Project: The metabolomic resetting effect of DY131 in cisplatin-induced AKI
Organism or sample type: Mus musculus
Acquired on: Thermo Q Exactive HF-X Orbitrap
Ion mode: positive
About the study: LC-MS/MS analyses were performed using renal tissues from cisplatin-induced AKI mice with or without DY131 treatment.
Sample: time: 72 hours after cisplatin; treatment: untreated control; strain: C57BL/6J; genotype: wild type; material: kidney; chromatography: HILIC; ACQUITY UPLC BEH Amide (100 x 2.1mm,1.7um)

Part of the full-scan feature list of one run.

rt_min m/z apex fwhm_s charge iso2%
1.00 122.7 1.1e6 4 - -
1.00 96.0 5.5e5 4 - -
1.00 246.2 4.4e5 14 - -
1.00 127.1 4.0e5 4 - -
1.02 164.1 3.5e6 5 1 -
1.02 119.1 1.6e6 5 - -
1.02 274.3 8.0e5 4 - -
1.02 80.0 7.5e5 6 - -
1.02 854.6 5.1e5 15 1 -
1.03 818.6 8.2e6 12 1 24
1.03 120.1 1.4e6 5 - -
1.03 732.6 9.8e5 20 1 -
1.03 182.1 5.8e5 4 - -
1.05 792.6 5.2e7 13 1 15
1.05 808.6 1.2e7 37 1 -
1.05 810.6 8.5e6 35 - -
1.05 834.6 8.1e6 11 1 29
1.05 734.6 5.1e6 20 - -
1.05 832.6 4.6e6 10 1 -
1.05 830.6 2.9e6 12 1 -
1.05 790.6 2.7e6 14 - -
1.05 817.6 1.9e6 20 - -
1.05 774.5 1.4e6 37 1 -
1.05 577.5 1.3e6 4 1 -
1.05 772.5 8.6e5 36 1 -
1.05 776.6 7.6e5 13 - -
1.05 750.5 5.1e5 40 1 -
1.06 130.1 2.1e6 4 - -
1.08 778.6 1.2e6 14 1 -
1.09 806.6 4.7e7 36 1 -
1.09 811.6 3.5e6 39 1 -
1.09 748.5 1.2e6 41 1 -
1.11 344.3 5.0e5 8 - -
1.12 114.1 2.6e6 14 - -
1.15 86.1 9.8e5 4 - -
1.15 144.1 4.5e5 6 - -
1.17 725.5 4.0e5 16 - -
1.29 111.1 5.9e6 39 - -
1.29 110.1 4.7e5 40 - -
1.32 756.6 4.7e5 12 - -
1.35 147.1 9.4e5 6 - -
1.35 814.6 5.3e5 16 - -
1.39 282.3 1.7e6 5 1 -
1.39 300.3 1.3e6 5 1 -
1.41 153.1 1.7e6 8 1 -
1.44 280.3 8.6e5 5 - -
1.44 298.3 6.0e5 4 - -
1.48 756.6 6.1e5 7 - -
1.48 725.5 3.9e5 51 - -
1.50 795.6 9.6e5 20 - -
1.50 161.1 8.7e5 8 - -
1.51 250.1 3.8e6 9 1 -
1.56 298.1 4.7e6 10 1 -
1.56 145.0 1.2e6 11 - -
1.57 136.1 1.4e6 13 - -
1.57 804.5 5.3e5 18 - -
1.65 87.1 7.0e5 7 - -
1.77 145.0 9.8e5 27 - -
1.77 812.6 7.9e5 38 - -
1.77 791.6 4.3e5 11 - -
1.79 788.6 7.1e5 47 - -
1.89 246.2 5.5e5 19 1 -
2.00 130.1 1.7e6 6 1 -
2.01 740.5 1.8e6 47 - -
2.10 741.5 8.1e5 45 - -
2.15 244.3 4.2e5 4 - -
2.20 780.5 7.0e5 16 - -
2.20 167.1 4.6e5 11 - -
2.20 757.6 4.2e5 17 - -
2.24 758.6 1.7e7 45 1 -
2.24 760.6 8.2e6 46 - -
2.24 788.6 9.9e5 37 - -
2.24 756.6 8.0e5 47 - -
2.24 742.5 5.2e5 47 - -
2.26 87.1 6.5e5 29 - -
2.29 761.6 3.5e6 48 1 7
2.36 746.6 7.6e5 46 - -
2.38 732.6 1.5e6 35 1 -
2.45 734.6 1.0e7 28 1 11
2.47 87.1 7.3e5 14 - -
2.47 706.5 5.8e5 25 - -
2.50 150.1 3.7e5 6 - -
2.51 101.1 4.4e5 65 - -
2.58 137.0 5.9e5 7 - -
2.58 285.1 3.9e5 31 - -
2.59 204.1 4.7e5 12 - -
2.61 191.1 8.6e5 6 1 -
2.65 170.1 5.7e5 8 - -
2.67 181.0 1.0e6 21 - -
2.67 864.6 9.2e5 5 1 -
2.67 222.1 4.1e5 21 - -
2.67 104.1 3.9e5 14 - -
2.68 816.6 1.0e7 6 1 -
2.68 878.6 5.5e5 5 1 -
2.70 814.6 3.5e6 6 1 -
2.70 854.6 1.8e6 6 1 -
2.71 774.5 6.7e6 7 1 -
2.73 772.5 3.0e6 6 1 -
2.73 860.6 4.0e5 5 - -
2.73 858.6 3.7e5 6 - -
2.74 818.6 2.5e7 5 1 27
2.74 752.6 1.2e6 8 1 -
2.76 834.6 1.8e7 6 1 22
2.76 832.6 1.0e7 5 1 -
2.76 830.6 6.3e6 6 1 -
2.76 748.5 5.3e6 6 1 -
2.77 792.6 1.3e8 5 1 15
2.77 810.6 2.4e7 6 1 16
2.77 790.6 4.8e6 9 1 -
2.77 724.5 3.3e6 8 1 -
2.80 806.6 1.6e8 5 1 21
2.80 778.6 3.6e6 5 - -
2.80 804.5 3.1e6 4 1 -
2.82 782.6 8.1e7 5 1 -
2.83 768.6 1.7e7 4 1 15
2.83 766.5 1.0e7 4 1 -
2.83 780.5 7.3e6 5 1 -
2.83 813.6 2.0e6 4 - -
2.83 837.6 1.9e6 9 1 -
2.83 627.5 9.1e5 4 - -
2.83 625.5 7.1e5 6 - -
2.85 784.6 4.2e7 4 1 -
2.85 786.6 3.3e7 4 1 23
2.85 764.5 9.6e6 5 1 -
2.85 754.5 9.5e5 5 - -
2.85 623.5 5.6e5 4 - -
2.86 740.5 1.2e7 5 1 29
2.86 772.6 1.2e6 4 1 -
2.86 599.5 1.2e6 4 1 27
2.86 822.6 4.1e5 7 - -
2.87 756.6 5.8e6 6 1 -
2.87 746.6 5.3e6 5 1 -
2.87 744.6 3.4e6 6 1 -
2.87 774.6 6.9e5 3 - -
2.89 758.6 1.4e8 4 1 -
2.89 760.6 6.5e7 5 1 10
2.89 184.1 2.1e6 13 - -
2.90 732.6 1.3e7 4 1 -
2.92 734.6 9.0e7 5 1 10
2.92 720.6 2.7e6 5 1 -
2.92 730.5 2.1e6 7 - -
2.92 718.6 1.2e6 6 1 -
2.92 748.6 5.3e5 4 - -
2.93 716.5 3.4e6 4 1 -
2.93 692.6 8.5e5 4 1 -
2.93 704.5 6.1e5 4 - -
2.93 575.5 4.1e5 4 - -
2.95 706.5 5.5e6 4 1 -
2.95 764.6 1.5e6 6 - -
2.95 102.1 4.9e5 47 - -
2.96 257.1 2.2e6 5 1 -
2.96 101.1 5.3e5 23 - -
2.98 122.1 7.4e5 13 - -
2.99 181.0 2.8e6 10 1 -
2.99 222.1 1.1e6 10 1 -
2.99 165.1 7.2e5 10 - -
3.01 111.1 2.0e6 13 1 -
3.05 136.6 1.1e6 4 - -
3.08 137.0 5.9e8 6 1 -
3.08 273.1 7.8e6 5 - -
3.08 250.1 6.5e6 5 - -
3.08 178.1 3.7e6 7 - -
3.08 175.0 1.7e6 6 - -
3.08 200.1 5.5e5 6 - -
3.10 268.1 4.7e8 6 1 1
3.10 114.1 8.1e7 6 1 -
3.10 404.1 7.3e6 6 1 -
3.10 159.0 5.0e6 6 1 -
3.10 227.1 1.0e6 4 - -
3.10 110.0 1.0e6 6 - -
3.10 295.1 8.3e5 4 - -
3.11 119.0 1.4e6 8 - -
3.11 272.1 1.3e6 8 - -
3.11 177.1 8.1e5 10 - -
3.11 94.0 4.2e5 7 - -
3.13 136.1 1.3e8 8 - -
3.14 713.1 1.9e6 5 - -
3.17 715.1 1.4e6 7 - -
3.17 711.1 1.3e6 5 - -
3.17 717.1 9.2e5 5 - -
3.17 709.1 8.3e5 4 - -
3.17 102.1 5.1e5 22 - -
3.17 338.0 4.9e5 4 - -
3.17 113.0 4.1e5 4 - -
3.17 719.1 3.8e5 4 - -
3.19 198.0 7.4e5 10 - -
3.20 122.1 4.0e5 5 - -
3.22 188.1 2.1e6 5 1 -
3.23 331.2 4.4e6 5 1 -
3.25 145.0 5.8e5 16 - -
3.25 101.1 4.3e5 16 - -
3.26 128.1 3.7e6 20 - -
3.26 122.1 6.5e5 15 - -
3.26 84.1 3.9e5 9 - -
3.29 703.6 2.5e7 6 1 -
3.29 701.6 1.2e7 7 1 -
3.29 181.0 4.1e6 22 1 -
3.29 456.4 4.8e5 4 - -
3.31 472.3 1.2e6 4 1 -
3.32 448.3 3.7e6 5 1 8
3.32 226.1 1.7e6 5 1 4
3.32 112.1 1.2e6 5 - -
3.32 129.1 3.7e5 15 - -
3.34 428.4 3.3e6 5 1 -
3.34 206.1 4.6e5 22 - -
3.35 426.4 4.3e6 4 1 -
3.37 123.1 6.7e6 20 - -
3.37 813.7 4.4e6 5 1 16
3.37 222.1 1.6e6 22 - -
3.37 165.1 1.4e6 21 - -
3.37 317.2 9.0e5 4 - -
3.38 811.7 5.1e6 5 1 -
3.38 424.3 3.4e6 4 1 -
3.38 175.1 2.0e6 4 - -
3.38 785.6 1.8e6 5 1 -
3.38 809.7 8.3e5 4 - -
3.38 799.7 3.8e5 5 1 -
3.40 400.3 4.5e6 4 1 -
3.40 130.1 1.7e6 5 - -
3.41 398.3 9.8e5 4 - -
3.41 759.6 4.3e5 5 - -
3.41 162.1 3.7e5 5 - -
3.43 164.1 2.1e6 5 - -
3.43 166.1 1.6e6 4 - -
3.43 757.6 4.4e5 5 - -
3.44 190.0 1.8e6 5 - -
3.44 731.6 1.0e6 4 1 -
3.44 729.6 6.6e5 4 1 -
3.44 396.3 5.5e5 5 - -
3.46 717.6 3.7e5 4 - -
3.47 703.6 7.6e7 4 1 10
3.47 184.1 6.0e6 4 1 -
3.47 725.6 7.9e5 5 1 -
3.47 372.3 7.0e5 5 1 -
3.47 391.8 5.2e5 4 - -
3.47 723.5 4.4e5 5 1 -
3.47 370.3 4.1e5 5 1 -
3.47 99.0 4.0e5 5 - -
3.47 125.0 4.0e5 5 - -
3.49 701.6 3.9e7 4 1 -
3.50 689.6 1.7e6 5 - -
3.50 675.5 1.0e6 5 - -
3.52 142.0 3.2e6 4 - -
3.52 160.1 2.5e6 4 1 -
3.52 124.0 7.1e5 4 - -
3.52 368.3 7.1e5 5 1 -
3.52 860.6 4.1e5 5 1 -
3.53 568.3 1.7e7 5 1 7
3.53 506.4 5.6e5 5 - -
3.55 544.3 1.4e7 5 1 21
3.56 480.3 1.7e6 6 1 -
3.58 522.4 1.6e7 5 - -
3.58 496.3 6.4e6 3 - -
3.58 128.1 3.6e6 20 - -
3.58 904.6 2.6e6 5 1 20
3.58 651.5 2.4e6 5 1 -
3.58 928.6 1.0e6 4 1 -
3.58 115.1 9.1e5 6 - -
3.58 542.3 7.7e5 4 - -
3.58 911.6 4.3e5 5 - -
3.59 520.3 2.3e7 3 1 -
3.59 627.5 7.6e6 5 1 15
3.59 887.6 1.3e6 5 1 20
3.59 625.5 8.9e5 5 1 -
3.59 238.1 4.9e5 4 - -
3.59 466.3 4.2e5 5 - -
3.61 599.5 2.3e6 5 1 15
3.61 623.5 2.1e6 4 1 -
3.61 900.6 7.9e5 4 - -
3.61 876.6 6.8e5 3 1 19
3.61 883.5 3.8e5 5 - -
3.62 496.3 3.9e7 6 - -
3.62 502.3 3.6e6 4 1 -
3.62 552.4 2.2e6 5 1 -
3.62 361.3 1.1e6 5 1 -
3.62 527.3 8.3e5 11 - -
3.62 464.3 7.2e5 5 - -
3.62 385.3 6.4e5 5 1 -
3.64 524.4 4.9e7 3 1 9
3.64 812.5 6.7e6 6 1 13
3.64 836.5 2.1e6 5 1 21
3.64 538.4 1.7e6 4 - -
3.64 550.4 1.2e6 4 - -
3.64 494.3 1.1e6 4 - -
3.65 808.5 9.6e5 7 1 -
3.65 438.3 9.2e5 5 - -
3.65 810.5 7.0e5 6 1 -
3.65 548.4 5.0e5 4 - -
3.65 603.5 4.0e5 10 - -
3.68 522.4 1.9e7 4 1 -
3.70 520.3 1.3e7 5 1 -
3.70 510.4 3.0e6 4 1 -
3.70 784.5 2.0e6 6 1 16
3.70 104.1 5.4e5 30 - -
3.70 575.5 4.4e5 6 1 -
3.71 788.5 6.2e5 7 1 -
3.71 442.4 5.0e5 4 - -
3.73 496.3 1.5e8 4 1 5
3.73 991.7 2.4e6 4 1 -
3.73 518.3 1.5e6 5 - -
3.73 534.3 6.6e5 4 - -
3.74 508.4 2.0e6 5 1 -
3.74 502.3 1.8e6 5 1 -
3.74 494.3 1.5e6 4 - -
3.74 440.3 4.9e5 4 - -
3.76 146.1 4.1e6 5 1 17
3.76 506.4 4.3e5 3 - -
3.77 482.4 1.6e7 4 1 4
3.77 480.3 2.7e6 5 - -
3.77 416.3 4.6e5 4 - -
3.79 468.3 5.4e5 5 1 -
3.81 478.3 4.4e5 5 - -
3.82 454.3 3.6e6 5 1 -
3.85 136.1 2.7e7 13 - -
3.90 526.4 5.3e5 4 1 -
3.91 275.1 8.1e5 5 - -
3.91 129.1 7.1e5 6 - -
3.91 540.4 4.8e5 4 - -
3.91 524.4 4.3e5 8 - -
3.91 141.1 4.1e5 23 - -
3.94 116.1 3.8e5 5 - -
3.96 137.0 2.1e8 5 1 -
3.96 269.1 3.2e7 5 1 1
3.96 537.2 9.0e6 5 1 5
3.96 178.1 1.7e6 5 - -
3.96 110.0 8.4e5 5 - -
3.96 327.1 5.4e5 5 - -
3.96 380.1 5.1e5 6 - -
3.96 119.0 4.7e5 5 - -
3.97 404.1 3.4e6 6 1 -
3.97 806.6 5.0e5 11 1 -
3.97 792.6 4.9e5 7 1 -
4.00 559.1 7.2e5 9 1 -
4.00 130.1 6.2e5 6 - -
4.02 240.1 1.7e6 5 1 -
4.02 307.0 1.5e6 12 1 -
4.02 291.1 1.4e6 12 - -
4.06 158.1 5.0e5 7 - -
4.14 146.0 5.3e6 10 1 4
4.14 100.0 4.7e5 10 - -
4.17 158.1 6.2e5 15 1 -
4.19 260.2 1.0e6 3 1 -
4.20 152.1 3.4e6 4 1 -
4.20 174.0 5.1e5 4 - -
4.28 134.0 6.9e5 10 - -
4.28 298.1 4.1e5 47 - -
4.30 144.1 6.2e5 28 - -
4.31 159.0 4.0e5 19 - -
4.33 316.2 1.4e6 4 1 -
4.33 150.1 4.7e5 5 - -
4.36 112.1 7.0e6 30 1 -
4.36 244.1 6.2e5 5 - -
4.36 546.3 5.4e5 5 1 -
4.41 361.3 9.7e5 5 1 27
4.41 806.6 4.5e5 6 1 -
4.42 122.1 6.8e5 15 - -
4.42 792.6 4.2e5 7 1 -
4.44 223.1 4.3e5 22 - -
4.44 88.1 4.1e5 5 - -
4.45 127.1 3.4e6 16 - -
4.45 130.1 6.9e5 5 - -
4.47 246.2 3.8e6 5 1 1
4.47 74.1 1.4e6 4 - -
4.47 526.3 7.4e5 5 1 -
4.48 99.1 1.1e6 23 - -
4.48 139.1 5.5e5 7 - -
4.50 266.1 4.4e5 5 1 -
4.52 94.1 4.0e5 5 - -
4.55 104.1 1.4e6 5 1 -
4.55 583.3 6.5e5 4 1 -
4.55 341.3 4.9e5 4 1 -
4.55 601.3 4.5e5 4 1 -
4.61 244.1 3.9e5 4 - -
4.63 90.1 5.4e5 6 - -
4.64 89.0 1.6e6 11 - -
4.70 232.2 6.4e6 4 1 1
4.74 166.1 1.5e7 6 1 -
4.74 120.1 8.6e6 6 1 -
4.74 74.1 8.7e5 3 - -
4.74 103.1 7.4e5 6 - -
4.77 152.1 1.2e7 5 1 -
4.77 158.1 1.2e7 5 1 -
4.77 284.1 6.9e6 4 1 -
4.77 188.1 1.7e6 5 1 -
4.77 205.1 1.4e6 5 - -
4.78 306.1 9.6e5 4 - -
4.78 322.1 8.8e5 4 - -
4.80 86.1 5.0e6 5 - -
4.80 220.1 8.2e5 5 - -
4.80 173.1 4.0e5 4 - -
4.81 132.1 2.6e7 5 1 -
4.81 135.1 1.7e6 5 - -
4.84 207.2 6.7e6 4 1 -
4.84 104.4 8.3e5 6 - -
4.86 104.1 4.2e8 7 1 -
4.89 221.2 1.7e7 5 1 -
4.89 247.2 8.9e5 4 - -
4.90 118.1 1.1e8 5 1 -
4.90 235.2 2.4e6 4 - -
4.90 144.1 1.9e6 6 - -
